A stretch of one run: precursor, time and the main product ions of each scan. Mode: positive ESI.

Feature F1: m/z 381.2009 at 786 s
vs > 60 %: 313.1455
s 25–60 %: 379.1749 / 314.1491 / 271.0969 / 257.0818
m 5–25 %: 379.2865 / 379.2093 / 321.2629 / 321.1682 / 304.7212 / 281.1318 / 259.0976 / 249.1422 / 245.0853 / 237.0703 / 215.0694 / 215.0368 / 193.0850 / 191.0359 / 178.0928 / 177.0098 / 91.0530

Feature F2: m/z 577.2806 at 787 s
vs > 60 %: 577.2848
m 5–25 %: 575.5084 / 575.4752 / 575.3065 / 574.5166 / 574.2909 / 554.7886 / 538.7443 / 475.2311 / 427.1727 / 349.1552 / 341.3277 / 329.1648 / 271.0653 / 252.1287 / 109.1007
w ≤ 5 %: 489.2408 / 461.2361 / 237.1132 / 183.0644 / 125.0547 / 123.1197

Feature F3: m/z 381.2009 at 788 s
vs > 60 %: 313.1446
s 25–60 %: 379.1729
m 5–25 %: 379.2521 / 379.2163 / 314.1481 / 295.1522 / 293.1799 / 271.0927 / 257.0837 / 251.1288 / 251.0883 / 243.0986 / 237.1178 / 217.0521 / 211.0749 / 209.0806 / 197.1242 / 191.0714 / 181.0879 / 173.0619 / 169.0476 / 139.0766

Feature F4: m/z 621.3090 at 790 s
vs > 60 %: 621.3068
s 25–60 %: 561.2933 / 337.2757
m 5–25 %: 619.2858 / 618.1409 / 603.5300 / 594.2695 / 593.2729 / 563.3034 / 562.2888 / 533.2545 / 505.2154 / 473.2541 / 461.2307 / 460.2351 / 446.2408 / 434.2484 / 393.9745 / 349.2001 / 341.3081 / 209.0729 / 135.1166

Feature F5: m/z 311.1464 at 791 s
vs > 60 %: 311.1436 / 309.1251
s 25–60 %: 257.0807 / 123.0419
m 5–25 %: 275.2662 / 274.0013 / 251.1230 / 215.0703 / 207.0931 / 198.8695 / 197.0695 / 195.1000 / 192.1153 / 181.0854 / 179.0770 / 177.0169 / 163.0742 / 159.0801 / 151.1462 / 149.0984 / 139.0665 / 82.9435

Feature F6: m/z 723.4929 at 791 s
vs > 60 %: 723.4976
s 25–60 %: 721.4761 / 595.4697 / 148.9969
m 5–25 %: 721.5717 / 721.3621 / 686.4305 / 685.4424 / 663.4470 / 615.4938 / 601.5233 / 599.4965 / 597.4796 / 596.4821 / 575.5114 / 469.3635 / 371.2626 / 251.1234 / 121.1001 / 95.0841 / 82.0729 / 81.0704

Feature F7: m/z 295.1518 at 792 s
vs > 60 %: 295.1532
s 25–60 %: 293.1640 / 293.1328 / 237.1073 / 158.9971 / 123.0427
m 5–25 %: 278.1384 / 272.9880 / 249.1137 / 235.1276 / 221.1179 / 221.0763 / 217.2041 / 196.1023 / 195.1058 / 179.0673 / 177.0878 / 163.0854 / 158.9661 / 154.1299 / 138.0947 / 109.0979

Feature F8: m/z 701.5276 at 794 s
vs > 60 %: 701.5308 / 683.5238
s 25–60 %: 576.5009 / 575.5029
m 5–25 %: 699.5773 / 699.4828 / 699.4431 / 699.3612 / 684.5191 / 657.6356 / 577.5112 / 574.4898 / 573.4849 / 517.4180 / 442.1207 / 421.2727 / 343.1556 / 337.1653 / 295.9951 / 267.1312 / 189.1724 / 109.1010

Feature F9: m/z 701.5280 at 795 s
vs > 60 %: 701.5298
s 25–60 %: 683.5203 / 575.5049
m 5–25 %: 699.4433 / 684.5271 / 579.2354 / 577.5209 / 576.5081 / 574.4963 / 573.4941 / 237.1119 / 179.0672 / 137.1355 / 95.0851
w ≤ 5 %: 699.3711 / 686.5405 / 445.2966 / 441.1189 / 421.2657 / 313.2717 / 209.0762 / 183.0408

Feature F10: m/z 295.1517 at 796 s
vs > 60 %: 295.1540
s 25–60 %: 237.1118
m 5–25 %: 293.1730 / 293.1322 / 256.2660 / 232.1722 / 211.0643 / 208.1426 / 207.0987 / 195.1000 / 180.0742 / 180.0441 / 179.1027 / 177.0919 / 167.0676 / 137.0550 / 135.0594 / 125.0242 / 123.0427 / 121.1023 / 90.9720 / 81.0687

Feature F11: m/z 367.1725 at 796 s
vs > 60 %: 367.1716
s 25–60 %: 365.1941 / 365.1533 / 193.0842 / 123.0411
m 5–25 %: 311.1904 / 307.1135 / 295.1425 / 281.1047 / 267.1148 / 239.0870 / 237.1183 / 236.2473 / 225.0888 / 209.0735 / 179.1032 / 176.0703 / 173.1404 / 136.0131 / 132.9908 / 130.0663 / 125.0204

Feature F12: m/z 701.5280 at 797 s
vs > 60 %: 701.5366
s 25–60 %: 575.4970
m 5–25 %: 699.3858 / 699.3462 / 684.5283 / 683.5251 / 683.4741 / 577.5140 / 576.5031 / 576.2103 / 574.4868 / 573.4956 / 539.0434 / 427.2943 / 371.2576 / 313.2636 / 255.1190 / 239.2439 / 237.1071 / 152.1231 / 109.1003 / 95.0841

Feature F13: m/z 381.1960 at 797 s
vs > 60 %: 313.1441
s 25–60 %: 379.2110 / 379.1703 / 314.1477 / 257.0833 / 209.0768
m 5–25 %: 361.1289 / 337.1814 / 319.2253 / 293.1776 / 232.1478 / 218.8997 / 207.2025 / 201.0986 / 181.0481 / 177.0939 / 137.0556 / 135.1158 / 133.0969 / 107.0848 / 101.0620 / 81.0665

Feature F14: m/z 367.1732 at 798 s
vs > 60 %: 367.1764
s 25–60 %: 365.1554 / 237.1116 / 193.0896 / 123.0414
m 5–25 %: 365.2776 / 365.2306 / 365.1982 / 309.1803 / 307.1973 / 305.1321 / 293.1400 / 277.1714 / 277.1442 / 253.1121 / 223.0948 / 209.0755 / 207.0369 / 196.0801 / 181.0085 / 171.9623 / 80.9492

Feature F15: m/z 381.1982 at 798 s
vs > 60 %: 313.1451
s 25–60 %: 381.1953 / 379.1735
m 5–25 %: 379.2101 / 321.1735 / 314.1432 / 304.1711 / 271.0993 / 257.0785 / 249.1098 / 245.0871 / 243.0977 / 237.1152 / 231.0210 / 229.0873 / 217.0358 / 215.0356 / 195.1028 / 193.0768 / 175.0423 / 123.0398 / 121.0627

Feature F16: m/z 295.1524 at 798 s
vs > 60 %: 295.1485
s 25–60 %: 237.1046 / 123.0415
m 5–25 %: 293.2046 / 293.1344 / 279.2284 / 237.0761 / 236.1418 / 235.1369 / 221.1115 / 213.0724 / 205.9850 / 195.1022 / 191.0606 / 189.0055 / 182.1385 / 179.0647 / 165.0884 / 158.9666 / 145.1123 / 123.0777 / 113.0588

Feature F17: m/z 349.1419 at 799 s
vs > 60 %: 349.1423
m 5–25 %: 347.2543 / 347.2144
w ≤ 5 %: 347.1740 / 317.1548 / 293.1233 / 291.1454 / 289.2280 / 281.1229 / 265.1017 / 258.0913 / 250.1461 / 245.0520 / 237.1077 / 223.0900 / 205.0795 / 193.0832 / 179.1507 / 179.0696 / 139.0823 / 103.0115 / 85.0597

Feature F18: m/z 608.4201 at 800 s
vs > 60 %: 608.4227
m 5–25 %: 349.1430
w ≤ 5 %: 606.3577 / 605.5204 / 605.4324 / 605.3997 / 605.3215 / 605.2673 / 599.2512 / 533.2728 / 351.1502 / 350.1427 / 313.2715 / 303.0883 / 301.0679 / 295.8599 / 282.1264 / 255.1249 / 195.1037 / 161.1335 / 139.0752 / 123.0416

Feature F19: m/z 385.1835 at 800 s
vs > 60 %: 385.1869
s 25–60 %: 383.2117 / 383.1535 / 255.1159 / 197.0797 / 137.0563
m 5–25 %: 383.2454 / 340.9666 / 331.0774 / 327.1629 / 320.9917 / 314.1568 / 311.1469 / 291.7409 / 279.1364 / 265.1353 / 254.1268 / 251.0856 / 223.0917 / 209.0809 / 181.0862 / 165.0488

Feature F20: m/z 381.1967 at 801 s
vs > 60 %: 313.1423
m 5–25 %: 379.3549 / 379.2244 / 379.1808 / 323.1494 / 314.1552 / 303.1541 / 295.1444 / 271.1016 / 257.0847 / 255.1005 / 249.1554 / 227.0734 / 215.0315 / 209.0788 / 195.0999 / 154.0304 / 137.0517 / 131.0554 / 127.1219 / 127.0529 / 123.0428

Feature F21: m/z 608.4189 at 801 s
vs > 60 %: 608.4196
m 5–25 %: 349.1416
w ≤ 5 %: 606.2751 / 605.4814 / 605.4175 / 605.3711 / 605.3263 / 605.2820 / 589.5375 / 582.1790 / 533.2723 / 463.1203 / 381.1460 / 313.2718 / 311.1424 / 309.1291 / 301.0674 / 283.1149 / 197.0814 / 195.1028 / 181.0806 / 123.0397

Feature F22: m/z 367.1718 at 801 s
vs > 60 %: 367.1729 / 137.0562
s 25–60 %: 365.1495 / 365.1032 / 253.1078 / 179.1052
m 5–25 %: 365.2696 / 365.1924 / 311.1416 / 310.2856 / 307.1098 / 251.0903 / 238.1112 / 237.1017 / 219.1073 / 209.0791 / 197.0878 / 181.0895 / 176.0743 / 172.0497 / 153.0568 / 123.0385

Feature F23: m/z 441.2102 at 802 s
vs > 60 %: 441.2113 / 123.0405
s 25–60 %: 439.2277 / 439.1961 / 403.1968 / 351.1761 / 295.1601 / 237.1095 / 211.0965 / 181.0841 / 137.0568 / 124.0428
m 5–25 %: 311.1511 / 307.3328 / 273.1812 / 267.1233 / 251.1302 / 251.0426 / 195.1001 / 193.0155 / 111.0401 / 95.0844

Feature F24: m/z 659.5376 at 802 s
vs > 60 %: 659.5385
w ≤ 5 %: 657.5681 / 657.5229 / 657.3089 / 656.5781 / 656.1281 / 641.5455 / 463.3580 / 401.1186 / 327.1630 / 323.1026 / 283.1245 / 269.1009 / 265.1019 / 221.1188 / 191.0665 / 162.0042 / 137.0990 / 132.9895 / 131.0277 / 116.0705 / 111.1147

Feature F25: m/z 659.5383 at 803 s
vs > 60 %: 659.5386
w ≤ 5 %: 657.5801 / 657.5056 / 657.3928 / 657.3259 / 656.5667 / 656.3853 / 614.5703 / 497.2473 / 462.4073 / 403.0650 / 386.1930 / 385.1757 / 339.1478 / 329.1559 / 327.1587 / 311.1388 / 306.2107 / 277.1101 / 257.1156 / 181.0856 / 179.1411

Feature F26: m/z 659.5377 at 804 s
vs > 60 %: 659.5376
w ≤ 5 %: 657.5750 / 657.5229 / 657.3539 / 657.2977 / 656.5529 / 656.3569 / 643.5328 / 615.0065 / 601.4969 / 540.3403 / 503.3737 / 420.3470 / 408.2573 / 403.1900 / 381.1908 / 369.1890 / 333.2027 / 237.1100 / 181.0820 / 123.0401 / 81.0697

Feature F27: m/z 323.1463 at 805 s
vs > 60 %: 323.1468
s 25–60 %: 281.0796
m 5–25 %: 321.2120 / 321.1329 / 299.0957 / 297.1105 / 285.1028 / 282.0839 / 267.0994 / 265.1383 / 255.0660 / 241.0880 / 239.0683 / 235.0748 / 228.9321 / 213.0555 / 207.0989 / 183.0810 / 155.0851
w ≤ 5 %: 269.0789 / 205.0982 / 165.0627

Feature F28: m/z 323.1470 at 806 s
vs > 60 %: 323.1486
s 25–60 %: 281.0796
m 5–25 %: 321.2495 / 321.2010 / 321.1671 / 299.0860 / 297.1147 / 293.1135 / 282.0837 / 278.9835 / 271.1019 / 269.1125 / 264.0755 / 261.9020 / 255.1107 / 241.0503 / 239.0688 / 199.0347 / 183.0785 / 171.0248 / 168.0635 / 123.0477

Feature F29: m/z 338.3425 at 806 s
vs > 60 %: 338.3380
m 5–25 %: 336.2340 / 321.3147 / 279.1987 / 259.0736 / 250.2003 / 247.1615 / 235.0941 / 205.0859 / 163.1537 / 142.1575 / 142.1232 / 139.1112 / 137.0570 / 126.1357 / 125.1341 / 123.0371 / 114.0867 / 111.0799 / 100.0741 / 81.0691 / 80.9489

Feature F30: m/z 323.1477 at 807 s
vs > 60 %: 323.1482
s 25–60 %: 281.0786
m 5–25 %: 321.1724 / 321.1330 / 311.1296 / 299.0952 / 271.0964 / 265.1037 / 255.0666 / 241.0546 / 239.0707 / 213.0512 / 209.0766
w ≤ 5 %: 297.1180 / 279.0969 / 263.1305 / 221.1151 / 203.0331 / 200.0589 / 182.0712 / 173.0580 / 90.9781

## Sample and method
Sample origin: Citrus sinensis
Mass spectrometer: maXis 4G
Preparation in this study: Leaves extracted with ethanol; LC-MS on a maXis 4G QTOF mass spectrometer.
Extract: ethanol
Method: maXis 4G LC-MS
Material: leaf
Title: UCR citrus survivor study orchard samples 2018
